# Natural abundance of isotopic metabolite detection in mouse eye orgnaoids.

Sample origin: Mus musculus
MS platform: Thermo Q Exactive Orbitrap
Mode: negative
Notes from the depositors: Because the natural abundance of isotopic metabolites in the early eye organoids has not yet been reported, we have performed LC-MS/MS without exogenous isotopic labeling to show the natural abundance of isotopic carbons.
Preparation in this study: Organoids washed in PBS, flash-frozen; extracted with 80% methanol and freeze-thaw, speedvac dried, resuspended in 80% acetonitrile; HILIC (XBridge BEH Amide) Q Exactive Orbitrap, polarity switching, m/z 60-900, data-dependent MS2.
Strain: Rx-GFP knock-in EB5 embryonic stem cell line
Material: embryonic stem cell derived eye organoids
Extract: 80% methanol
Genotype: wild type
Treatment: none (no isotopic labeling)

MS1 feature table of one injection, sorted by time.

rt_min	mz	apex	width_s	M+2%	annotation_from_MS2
11.25	96.961	1.1e8	13	-
11.25	200.945	4.0e7	19	4
11.25	178.963	1.5e7	18	4
11.25	260.873	1.1e7	13	-
11.25	342.876	7.4e6	15	9
11.25	88.041	6.2e6	69	-
11.25	424.879	5.8e6	15	8
11.25	98.957	5.2e6	15	-
11.25	238.891	5.0e6	13	-
11.25	105.038	3.5e6	56	-
11.25	90.028	2.5e6	142	-
11.25	484.807	2.1e6	13	-
11.25	402.805	1.8e6	11	-
11.25	208.974	1.3e6	16	-
11.25	544.735	1.2e6	11	-
11.25	380.823	1.1e6	10	-
11.28	506.882	4.2e6	16	7
11.28	216.909	3.4e6	11	-
11.28	566.812	2.1e6	13	10
11.28	648.816	1.1e6	13	-
11.30	282.948	2.5e7	21	-
11.30	364.951	1.2e7	23	-
11.30	179.056	1.0e7	32	2
11.30	239.077	8.7e6	32	2
11.33	92.035	8.8e6	6	-
11.33	446.954	7.5e6	23	-
11.33	298.922	1.4e6	21	-
11.33	180.067	1.0e6	11	-
11.44	89.025	7.7e7	8	-
11.46	92.035	7.6e6	26	-
11.52	112.052	4.2e6	11	-
11.52	141.011	2.4e6	32	-
11.52	141.012	2.0e6	10	-
11.60	89.025	7.1e7	19	-
11.63	180.067	1.1e6	15	-
11.68	239.016	5.2e6	16	9	C6H11N2O4S2-
11.68	343.002	2.7e6	16	8
11.68	425.005	1.8e6	16	6
11.68	507.007	1.4e6	15	6
11.68	589.011	1.2e6	15	-
11.71	260.998	3.7e6	16	8
11.79	89.025	7.3e7	24	-
11.84	180.067	1.4e6	8	-
11.87	141.011	2.3e6	45	-
11.89	141.062	1.2e6	42	-
12.00	403.000	3.0e6	203	-
12.00	567.007	2.4e6	218	-
12.00	320.997	2.0e6	223	-
12.00	649.012	1.9e6	202	-
12.00	99.007	1.5e6	53	-
12.00	731.016	1.2e6	161	-
12.16	180.067	1.1e6	6	-
12.19	92.035	6.9e6	27	-
12.32	88.041	5.5e6	40	-
12.35	141.011	2.3e6	27	-
12.35	166.082	1.3e6	651	-
12.35	140.972	1.2e6	31	-
12.41	92.035	6.9e6	18	-
12.41	105.038	3.2e6	44	-
12.46	112.052	3.7e6	13	-
12.54	60.017	2.3e6	60	-
12.59	89.025	6.3e7	24	-
12.65	92.035	5.5e6	6	-
12.78	92.035	6.4e6	6	-
12.81	89.025	6.0e7	18	-
12.81	60.017	2.2e6	8	-
12.84	88.041	4.9e6	13	-
12.84	425.081	1.4e6	19	11
12.84	141.061	1.2e6	8	-
12.86	140.972	1.1e6	27	-
12.92	92.035	6.3e6	26	-
13.02	89.025	5.3e7	10	-
13.02	156.991	2.2e6	245	-
13.08	140.973	1.1e6	26	-
13.13	88.041	4.5e6	26	-
13.16	112.052	5.4e6	16	-	C4H6N3O-
13.16	60.017	2.0e6	13	-
13.24	60.017	2.1e6	21	-
13.35	89.025	4.9e7	24	-
13.35	92.035	5.5e6	11	-
13.35	105.038	2.9e6	18	-
13.35	99.007	2.1e6	6	-
13.37	141.011	2.5e6	68	-
13.40	485.003	2.6e6	219	-
13.48	112.052	4.8e6	27	-	C4H6N3O-
13.48	88.041	4.5e6	11	-
13.51	99.007	2.2e6	10	-
13.53	141.012	2.2e6	42	-
13.59	92.035	5.2e6	13	-
13.67	88.041	4.5e6	10	-
13.67	140.972	1.1e6	31	-
13.70	60.017	2.2e6	37	-
13.75	99.007	2.2e6	21	-
13.86	88.041	4.1e6	11	-
13.88	141.061	1.1e6	29	-
13.94	141.011	2.4e6	45	-
13.99	60.017	2.0e6	11	-
14.02	140.973	1.2e6	13	-
14.04	92.035	4.9e6	21	-
14.04	88.041	4.3e6	18	-
14.10	99.007	2.4e6	37	-
14.26	656.999	3.3e6	171	-
14.29	410.988	1.5e6	203	-
14.29	615.998	1.2e6	56	-
14.31	112.052	5.1e6	39	-
14.31	821.008	1.8e6	189	-
14.34	345.016	3.3e6	205	-
14.34	181.009	2.4e6	192	-
14.34	492.990	1.7e6	182	-
14.34	141.193	1.1e6	19	-
14.34	698.002	1.1e6	155	-
14.37	141.062	1.2e6	44	-
14.39	60.017	2.0e6	32	-
14.39	140.971	1.1e6	16	-
14.42	574.995	2.8e6	179	-
14.42	739.003	2.5e6	192	-
14.45	387.026	4.3e7	226	-
14.45	470.033	3.5e6	221	-
14.45	509.021	1.6e6	200	-
14.47	263.012	2.6e6	211	-
14.47	716.046	1.3e6	218	-
14.58	92.035	4.3e6	16	-
14.58	427.019	2.3e6	203	-
14.58	797.047	2.2e6	218	-
14.66	469.029	2.8e7	219	-
14.66	551.031	1.9e7	218	-
14.66	633.038	1.0e7	218	-
14.66	715.042	6.5e6	218	-
14.66	388.030	4.5e6	224	-
14.66	99.007	2.1e6	15	-
14.69	92.035	4.1e6	11	-
14.69	60.017	1.6e6	8	-
14.69	140.972	1.3e6	23	-
14.74	141.012	2.0e6	40	-
14.80	141.011	2.4e6	76	-
14.85	60.017	2.0e6	13	-
14.96	60.017	2.1e6	6	-
14.98	89.025	3.9e7	19	-
15.01	60.017	2.2e6	16	-
15.12	89.025	3.6e7	6	-
15.12	92.035	5.3e6	24	-
15.15	119.017	1.4e6	21	2
15.17	99.007	2.0e6	55	-
15.20	154.062	1.4e6	36	-
15.20	61.019	1.2e6	5	-
15.23	92.035	7.2e6	10	-
15.37	89.025	6.4e7	7	-
15.39	242.080	1.4e6	48	2	C7H17NO6P-
15.42	131.091	1.8e6	12	-
15.48	88.041	6.2e6	8	-
15.53	92.035	8.0e6	7	-
15.59	105.038	5.9e6	43	-
15.59	60.017	2.0e6	38	-
15.59	91.051	1.6e6	30	-
15.64	61.018	1.1e6	5	-
15.67	131.091	1.8e6	28	-
15.70	88.041	7.3e6	17	-
15.70	61.018	1.3e6	33	-
15.72	60.017	1.8e6	10	-
15.81	90.028	2.5e6	18	-
15.89	89.025	8.3e7	23	-
15.92	91.051	1.5e6	18	-
16.03	88.041	6.8e6	7	-
16.05	89.025	7.8e7	25	-
16.05	92.035	9.5e6	36	-
16.05	105.038	5.0e6	57	-
16.14	88.041	6.4e6	12	-
16.16	99.007	1.1e6	30	-
16.25	90.028	2.4e6	10	-
16.28	173.104	7.6e6	5	-	C6H14N4O2 [M-H]-
16.33	91.051	1.5e6	15	-
16.36	92.035	8.9e6	18	-
16.36	131.091	1.8e6	16	-
16.38	89.025	7.6e7	10	-
16.38	60.017	1.8e6	8	-
16.47	88.041	6.1e6	8	-
16.49	255.107	3.5e6	34	-
16.49	131.091	2.1e6	37	-
16.57	88.041	6.6e6	11	-
16.60	173.104	6.6e7	58	-	C6H14N4O2 [M-H]-
16.60	131.083	9.4e6	16	1
16.60	347.216	2.6e6	37	-	C12H27N8O4-
16.60	61.018	1.2e6	16	-
16.60	369.198	1.1e6	42	-
16.66	60.017	1.7e6	8	-
16.71	89.025	7.8e7	24	-
16.71	91.051	1.5e6	7	-
16.76	131.083	7.6e6	41	-
16.79	341.192	1.4e6	49	-
16.82	60.017	1.8e6	7	-
16.85	92.035	9.9e6	7	-
16.85	91.051	1.5e6	8	-
16.87	90.028	2.9e6	10	-
16.90	60.017	1.9e6	10	-
16.93	145.098	1.4e8	63	-
16.98	89.025	9.2e7	18	-
16.98	92.035	1.0e7	6	-
16.98	88.041	6.8e6	19	-
17.04	145.092	1.1e6	29	-
17.06	92.035	1.0e7	15	-
17.06	60.017	1.9e6	24	-
17.12	227.101	3.6e6	60	-
17.22	91.051	1.5e6	13	-
17.25	112.052	5.8e6	313	-	C4H6N3O-
17.25	131.091	2.1e6	26	-
17.28	145.104	1.1e6	54	-
17.33	89.025	1.0e8	21	-
17.44	92.035	1.0e7	21	-
17.49	92.035	1.0e7	5	-
17.49	88.041	7.4e6	11	-
17.49	105.038	5.1e6	47	3
17.49	61.018	1.2e6	10	-
17.52	60.017	1.9e6	24	-
17.66	89.025	9.2e7	16	-
17.69	61.018	1.1e6	13	-
17.74	92.035	1.1e7	15	-
17.74	88.041	7.6e6	21	-
17.74	131.091	2.0e6	24	-
17.74	91.051	1.5e6	10	-
17.77	89.025	9.4e7	10	-
17.85	92.035	1.0e7	11	-
17.85	60.017	1.7e6	8	-
17.93	131.091	1.9e6	15	-
17.96	89.025	9.7e7	18	-
17.99	88.041	7.9e6	8	-
18.01	105.038	5.9e6	33	-
18.04	90.028	3.3e6	46	-
18.09	92.035	9.7e6	8	-
18.12	90.028	2.7e6	5	-
18.12	60.017	1.7e6	8	-
18.15	91.051	1.8e6	30	-
18.18	90.028	3.4e6	13	-
18.18	61.018	1.1e6	44	-
18.40	131.091	2.0e6	26	-
18.56	89.025	1.2e8	7	-
18.59	88.041	8.8e6	8	-
18.62	91.051	1.9e6	10	-
18.64	131.091	1.9e6	11	-
18.70	60.017	1.6e6	7	-
18.70	89.022	1.0e6	26	-
18.73	105.038	6.8e6	40	-
18.75	90.028	4.8e6	46	-
18.81	61.018	1.1e6	18	-
18.84	60.017	1.6e6	10	-
18.86	92.035	1.6e7	20	-
18.89	89.025	1.4e8	18	-
18.95	105.038	8.1e6	13	-
18.95	61.018	1.2e6	21	-
18.97	89.025	1.4e8	13	-
19.00	131.091	1.9e6	13	-
19.03	105.038	6.1e6	8	-
19.17	131.091	1.8e6	7	-
19.19	92.035	1.6e7	21	-
19.28	92.035	1.3e7	10	-
19.28	88.041	8.5e6	16	-
19.30	89.025	1.4e8	10	-
19.30	105.038	7.5e6	44	-
19.36	60.017	1.7e6	7	-
19.41	89.025	1.1e8	7	-
19.44	91.051	1.9e6	38	-
19.44	60.017	1.8e6	39	-
19.44	61.018	1.2e6	28	-
19.47	88.041	9.3e6	10	-
19.49	90.028	4.5e6	7	-
19.52	92.035	1.6e7	12	-
19.55	90.028	3.8e6	7	-
19.55	117.075	1.1e6	12	-
19.63	61.018	1.0e6	7	-
19.69	92.035	1.6e7	7	-
19.69	90.028	4.3e6	10	-
19.69	91.051	1.6e6	8	-
19.71	61.018	1.1e6	8	-
19.77	88.041	8.5e6	12	-
19.85	88.041	7.9e6	10	-
19.88	89.025	1.4e8	31	-
19.88	92.035	1.6e7	7	-
19.99	131.091	1.7e6	13	-
20.02	105.038	8.2e6	56	-
20.04	92.035	1.7e7	10	-
20.04	90.028	4.8e6	23	-
20.04	60.017	1.6e6	8	-
20.04	89.022	1.2e6	20	-
20.13	172.958	1.9e6	76	-
20.13	60.017	1.7e6	7	-
20.15	61.018	1.1e6	25	-
20.15	111.020	1.1e6	35	-
20.18	92.035	1.5e7	18	-
20.24	89.025	1.2e8	21	-
20.35	131.091	1.5e6	35	-
20.37	88.041	9.0e6	21	-
20.37	91.051	1.7e6	38	-
20.43	89.025	1.4e8	8	-
20.46	60.017	1.5e6	7	-
20.54	117.056	1.1e6	163	-
20.57	92.035	1.8e7	12	-
20.70	119.035	1.3e6	21	-
20.73	89.025	1.5e8	25	-
20.76	88.041	7.8e6	10	-
20.79	112.052	2.0e6	31	-
20.79	131.091	1.4e6	16	-
20.87	92.035	1.5e7	10	-
20.92	89.025	1.6e8	12	-
